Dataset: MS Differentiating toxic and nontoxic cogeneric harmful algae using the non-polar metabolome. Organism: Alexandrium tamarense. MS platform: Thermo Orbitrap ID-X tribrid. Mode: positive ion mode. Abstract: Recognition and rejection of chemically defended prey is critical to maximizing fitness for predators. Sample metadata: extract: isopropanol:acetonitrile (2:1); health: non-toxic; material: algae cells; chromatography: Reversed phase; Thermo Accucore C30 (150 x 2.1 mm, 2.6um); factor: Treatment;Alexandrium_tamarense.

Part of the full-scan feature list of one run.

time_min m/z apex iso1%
7.26 1707.350 1.2e6 108
7.26 1759.382 9.8e5 153
7.26 909.637 9.6e5 35
7.26 887.753 7.7e5 -
7.26 1765.341 7.2e5 49
7.26 882.719 6.6e5 68
7.26 909.738 4.9e5 -
7.26 883.622 4.9e5 56
7.26 880.739 4.9e5 -
7.26 1002.755 4.1e5 -
7.26 775.664 4.0e5 -
7.26 1764.336 3.9e5 -
7.27 900.708 2.2e6 -
7.27 860.734 2.1e6 71
7.27 836.734 1.4e6 44
7.27 173.448 1.0e6 -
7.27 1712.305 9.6e5 53
7.27 1738.321 8.4e5 132
7.27 730.614 7.2e5 33
7.27 458.420 6.6e5 -
7.27 904.739 5.7e5 40
7.27 944.739 4.7e5 -
7.28 938.781 2.5e6 73
7.28 1785.398 4.2e5 130
7.28 1817.371 3.7e5 -
7.29 856.739 2.1e6 66
7.29 944.828 7.3e5 51
7.29 1835.412 6.7e5 90
7.29 1811.411 5.0e5 130
7.29 890.781 4.3e5 -
7.30 762.661 2.3e6 47
7.30 960.801 1.9e6 -
7.30 870.755 1.3e6 49
7.30 912.708 1.3e6 -
7.30 893.733 1.1e6 -
7.30 774.661 7.5e5 -
7.30 882.755 7.4e5 -
7.30 980.828 6.9e5 61
7.30 1861.427 6.7e5 79
7.30 1913.459 6.4e5 118
7.30 791.616 5.8e5 73
7.30 906.812 5.0e5 -
7.30 982.786 4.5e5 -
7.30 820.703 4.0e5 -
7.30 945.694 3.6e6 61
7.30 1018.786 3.6e6 77
7.30 824.713 2.7e6 55
7.30 838.729 2.1e6 46
7.30 968.770 2.1e6 71
7.30 1110.849 1.6e6 83
7.30 910.750 1.3e6 62
7.30 974.818 1.3e6 -
7.30 1964.479 1.0e6 66
7.30 930.812 9.6e5 59
7.30 978.755 8.9e5 -
7.30 1046.817 7.8e5 58
7.30 996.801 6.4e5 63
7.30 810.697 5.1e5 49
7.30 1969.435 4.6e5 -
7.30 1142.368 4.1e5 -
7.31 492.405 1.9e6 -
7.31 1045.726 1.5e6 71
7.31 1124.864 9.6e5 96
7.31 754.635 9.0e5 44
7.31 737.608 7.3e5 48
7.31 1011.684 6.8e5 59
7.31 952.739 5.7e5 83
7.31 888.766 4.2e5 -
7.31 1369.110 3.8e5 -
7.32 1068.802 8.5e5 101
7.32 1143.369 5.4e5 68
7.32 864.765 5.1e5 58
7.32 764.575 4.1e5 -
7.32 1329.380 3.7e5 -
7.33 1016.770 3.1e6 73
7.33 1402.968 1.0e6 100
7.34 1303.364 1.7e6 109
7.34 1318.380 7.0e5 75
7.34 1838.429 5.1e5 65
7.34 1317.380 4.9e5 -
7.35 998.817 2.5e6 80
7.35 815.695 1.9e6 -
7.35 838.750 1.6e6 44
7.35 1327.063 1.2e6 66
7.35 1018.828 1.0e6 69
7.35 843.705 8.5e5 42
7.35 1762.400 6.1e5 -
7.36 919.679 3.5e6 63
7.36 892.739 2.3e6 71
7.36 876.708 2.3e6 65
7.36 770.666 1.6e6 57
7.36 942.756 1.3e6 85
7.36 800.677 6.4e5 70
7.36 715.545 6.1e5 57
7.36 1711.382 5.4e5 -
7.36 1447.167 4.6e5 -
7.37 1510.153 8.0e5 96
7.38 884.770 9.5e5 -
7.38 1473.184 4.5e5 104
7.38 1640.306 3.8e5 -
7.39 1066.786 2.0e6 68
7.39 819.648 7.2e5 65
7.39 882.777 5.1e5 61
7.39 1455.000 3.9e5 91
7.40 969.764 6.0e5 -
7.40 1666.322 4.8e5 106
7.40 844.739 4.7e5 63
7.40 1536.168 4.5e5 133
7.41 1042.786 3.1e6 79
7.41 978.755 1.9e6 61
7.41 862.750 9.7e5 64
7.41 897.773 9.6e5 60
7.41 1661.366 7.6e5 131
7.41 1611.351 6.2e5 -
7.41 861.637 5.4e5 -
7.41 882.755 5.0e5 78
7.41 1664.479 3.9e5 -
7.41 1718.353 1.0e6 141
7.41 868.721 1.0e6 -
7.41 911.653 7.2e5 74
7.41 545.457 6.1e5 45
7.41 881.735 5.7e5 -
7.41 904.739 4.6e5 -
7.42 1713.397 3.1e6 126
7.42 1768.368 1.8e6 117
7.42 1737.397 1.5e6 115
7.42 1687.382 8.3e5 118
7.42 931.750 6.2e5 -
7.42 1644.125 4.5e5 -
7.42 1742.353 4.4e5 119
7.42 1692.335 3.8e5 -
7.43 946.786 2.4e6 60
7.43 896.770 1.4e6 -
7.43 173.448 1.3e6 -
7.43 932.771 8.4e5 68
7.43 919.740 6.2e5 -
7.44 1813.428 3.3e6 154
7.44 1787.413 1.6e6 114
7.44 173.449 1.3e6 -
7.44 1837.429 1.1e6 103
7.44 1793.372 7.4e5 77
7.44 1712.385 6.7e5 -
7.44 1216.387 6.7e5 -
7.44 1812.417 6.3e5 -
7.44 1487.201 6.3e5 145
7.44 961.668 5.8e5 69
7.44 1761.397 4.8e5 -
7.45 998.817 3.6e6 78
7.45 852.708 2.2e6 56
7.45 1377.383 1.4e6 136
7.45 996.802 1.2e6 57
7.45 1818.384 1.1e6 121
7.45 1051.852 1.1e6 -
7.45 1217.387 9.8e5 80
7.45 776.677 8.4e5 46
7.45 1863.445 7.9e5 181
7.45 971.710 7.9e5 -
7.45 595.472 6.3e5 -
7.45 1422.450 6.2e5 -
7.45 1572.997 5.1e5 -
7.45 866.781 4.1e5 -
7.45 983.790 3.8e5 -
7.46 958.786 2.4e6 91
7.46 919.679 2.0e6 -
7.46 826.692 2.0e6 65
7.46 1036.833 1.7e6 75
7.46 972.802 1.5e6 72
7.46 1050.849 8.0e5 -
7.46 938.781 6.5e5 81
7.46 712.645 4.7e5 -
7.46 1850.598 3.7e5 -
7.47 1449.173 1.1e6 -
7.47 1451.180 6.2e5 -
7.48 1018.786 3.1e6 76
7.48 1571.993 5.6e5 -
7.48 893.663 5.1e5 81
7.48 1475.189 4.9e5 -
7.48 876.708 4.0e5 -
7.48 1867.467 4.0e5 -
7.49 1012.833 3.5e6 -
7.49 1544.093 1.0e6 121
7.49 1570.109 7.8e5 68
7.49 1106.838 7.7e5 68
7.49 972.714 5.6e5 -
7.49 902.652 5.0e5 -
7.50 1013.836 3.6e6 30
7.50 1062.849 3.0e6 76
7.50 1068.802 3.0e6 84
7.50 1026.849 2.3e6 78
7.50 947.710 2.3e6 66
7.50 1076.864 2.2e6 79
7.50 816.699 1.7e6 -
7.50 1450.177 1.4e6 -
7.50 815.547 1.4e6 63
7.50 738.661 9.3e5 67
7.50 1430.999 7.6e5 124
7.50 819.648 7.5e5 -
7.50 1409.939 5.9e5 80
7.50 699.596 4.7e5 63
7.50 810.698 4.7e5 -
7.50 764.575 4.4e5 -
7.50 811.701 4.0e5 -
7.50 522.561 3.7e5 -
7.51 997.726 2.2e6 94
7.51 764.677 1.4e6 58
7.51 1020.801 1.4e6 95
7.52 734.587 1.1e6 -
7.52 1591.175 7.5e5 90
7.52 717.561 5.5e5 59
7.52 894.755 3.5e6 82
7.52 802.692 9.8e5 -
7.52 923.854 7.8e5 53
7.52 937.870 5.9e5 63
7.52 908.771 5.0e5 48
7.53 962.817 2.3e6 -
7.53 976.833 1.6e6 70
7.53 897.695 1.3e6 -
7.53 836.749 1.1e6 68
7.53 922.786 8.8e5 73
7.53 1770.384 7.5e5 130
7.53 887.653 6.0e5 81
7.53 910.750 3.7e5 -
7.54 1765.429 1.7e6 121
7.54 1444.062 9.4e5 73
7.54 864.766 8.9e5 -
7.54 1791.442 7.1e5 132
7.54 1797.402 4.7e5 60
7.54 934.844 4.1e5 -
7.55 945.774 2.1e6 -
7.55 1470.077 1.3e6 112
7.55 1815.444 9.0e5 145
7.55 1821.403 6.1e5 -
7.55 1720.367 5.8e5 -
7.55 937.669 5.0e5 75
7.55 1432.386 4.8e5 -
7.55 990.685 4.5e5 -
7.55 989.682 4.0e5 -
7.56 944.772 1.8e6 -
7.56 1640.384 1.6e6 57
7.56 1695.356 1.3e6 52
7.56 1715.412 1.0e6 146
7.56 1291.406 1.0e6 84
7.56 1644.336 7.2e5 110
7.56 1842.463 6.9e5 98
7.56 1290.406 6.5e5 -
7.56 545.457 4.9e5 -
7.56 1466.418 4.7e5 117
7.57 1689.397 2.0e6 116
7.57 1451.402 1.6e6 111
7.57 848.734 1.1e6 54
7.57 832.739 7.3e5 -
7.57 1501.216 6.0e5 142
7.57 865.769 5.0e5 -
7.57 1714.401 4.7e5 -
7.58 904.739 2.3e6 63
7.58 898.786 2.1e6 81
7.58 1094.817 2.0e6 84
7.58 1563.351 1.9e6 108
7.58 980.770 9.9e5 70
7.58 828.708 9.5e5 -
7.58 495.441 7.9e5 -
7.58 1587.351 7.4e5 110
7.59 884.770 3.4e6 70
7.59 1613.366 2.8e6 125
7.59 1663.382 1.7e6 114
7.59 1639.381 1.5e6 -
7.59 846.755 1.5e6 68
7.59 819.648 1.4e6 58
7.59 1618.322 1.2e6 135
7.59 1568.306 1.2e6 117
7.59 1694.352 1.1e6 -
7.59 1739.413 1.1e6 124
7.59 811.622 6.4e5 -
7.59 882.755 5.6e5 45
7.59 1592.307 3.9e5 -
7.60 898.750 8.7e5 76
7.60 1668.337 7.2e5 106
7.60 1637.366 6.3e5 81
7.60 1605.190 5.6e5 106
7.60 1044.802 4.9e5 -
7.61 868.739 2.8e6 80
7.61 803.696 6.2e5 -
7.61 861.637 5.7e5 76
7.61 1108.854 5.6e5 -
7.62 994.786 2.1e6 67
7.62 954.755 1.9e6 78
7.62 1665.393 1.4e6 93
7.62 1670.349 9.1e5 108
7.62 866.781 7.3e5 -
7.62 1721.372 6.4e5 146
7.62 726.661 6.0e5 -
7.62 1459.169 5.2e5 126
7.62 832.697 4.4e5 -
7.62 1405.017 4.1e5 -
7.63 870.755 2.7e6 -
7.63 1527.088 1.3e6 101
7.63 901.747 5.0e5 -
7.63 900.744 4.9e5 -
7.63 1724.391 6.2e5 -
7.63 1741.425 6.1e5 115
7.63 338.342 5.0e5 -
7.63 934.786 4.9e5 82
7.63 1489.215 4.0e5 115
7.64 1767.443 1.4e6 123
7.64 949.805 8.9e5 -
7.64 1052.864 6.6e5 -
7.65 1026.849 2.8e6 88
7.65 970.787 1.6e6 90
7.65 1132.854 1.3e6 -
7.65 1817.460 9.5e5 155
7.65 1772.399 9.3e5 112
7.65 1020.802 8.9e5 -
7.65 1515.232 8.8e5 122
7.65 1822.416 5.6e5 124
7.65 823.823 5.1e5 68
7.65 1458.077 5.0e5 101
7.65 1844.479 4.0e5 -
7.65 965.682 3.7e5 -
7.66 1455.033 1.6e6 106
7.66 930.755 8.9e5 -
7.66 913.669 6.4e5 90
7.66 1747.387 4.4e5 -
7.66 750.559 4.1e5 -
7.67 1120.833 1.8e6 96
7.67 1365.425 8.8e5 92
7.67 1364.424 5.2e5 -
7.67 963.684 4.0e5 -
7.67 1539.437 4.0e5 66
7.68 772.649 1.2e6 63
7.68 1525.421 1.0e6 109
7.68 1697.371 5.0e5 95
7.68 778.692 4.4e5 58
7.69 844.739 2.9e6 66
7.69 1620.338 9.4e5 71
7.69 931.758 6.6e5 -
7.69 837.638 6.0e5 -
7.69 1568.489 3.9e5 150
7.70 1572.124 2.2e6 114
7.70 1615.382 1.2e6 104
7.70 1641.397 1.1e6 131
7.70 1646.353 7.6e5 76
7.70 829.711 6.7e5 -
7.70 1473.185 5.3e5 84
7.70 858.755 5.2e5 63
7.70 1748.396 3.8e5 120
7.71 1667.413 1.6e6 112
7.71 1697.052 1.2e6 133
7.71 1133.858 1.2e6 -
7.71 1723.387 1.0e6 -
7.71 872.770 8.3e5 76
7.71 1693.425 8.0e5 102
7.71 1672.368 7.2e5 120
7.71 1433.015 5.4e5 110
7.72 1717.428 3.2e6 112
7.72 924.801 1.6e6 -
7.72 1793.460 8.1e5 139
7.72 939.684 7.0e5 -
7.72 991.698 5.1e5 -
7.73 896.770 2.6e6 79
7.73 1743.444 1.4e6 115
7.73 1768.447 1.1e6 -
7.73 1774.414 8.5e5 129
7.73 573.488 7.4e5 57
7.73 1110.870 7.2e5 -
7.73 902.760 6.0e5 -
7.73 1546.108 4.3e5 -
7.73 909.767 4.0e5 -
7.74 804.708 1.7e6 50
7.74 1824.430 1.6e6 82
7.74 1028.864 1.6e6 96
7.74 1845.490 1.5e6 113
7.74 960.802 1.1e6 -
7.75 1874.446 1.1e6 129
7.75 1023.821 8.6e5 -
7.75 1643.404 8.4e5 -
7.75 1009.796 7.7e5 -
7.75 1146.848 5.5e5 -
7.75 851.712 4.0e5 -
7.75 1919.506 3.3e6 148
7.75 1014.848 2.8e6 75
7.75 997.794 2.0e6 77
7.75 956.770 1.7e6 78
7.75 173.449 1.3e6 -
7.75 999.741 1.1e6 67
7.75 1945.521 1.1e6 85
7.75 1692.416 9.0e5 -
7.75 1924.461 6.4e5 179
7.76 1064.864 3.4e6 81
7.76 974.817 2.7e6 61
7.76 824.770 2.4e6 48
7.76 1078.880 2.4e6 65
7.76 1024.833 1.8e6 95
7.76 854.723 1.8e6 74
7.76 836.770 1.6e6 49
7.76 1895.506 1.5e6 171
7.76 959.782 1.4e6 50
7.76 672.596 1.1e6 -
7.76 1010.817 8.6e5 68
7.76 623.503 8.6e5 -
7.76 989.700 7.6e5 60
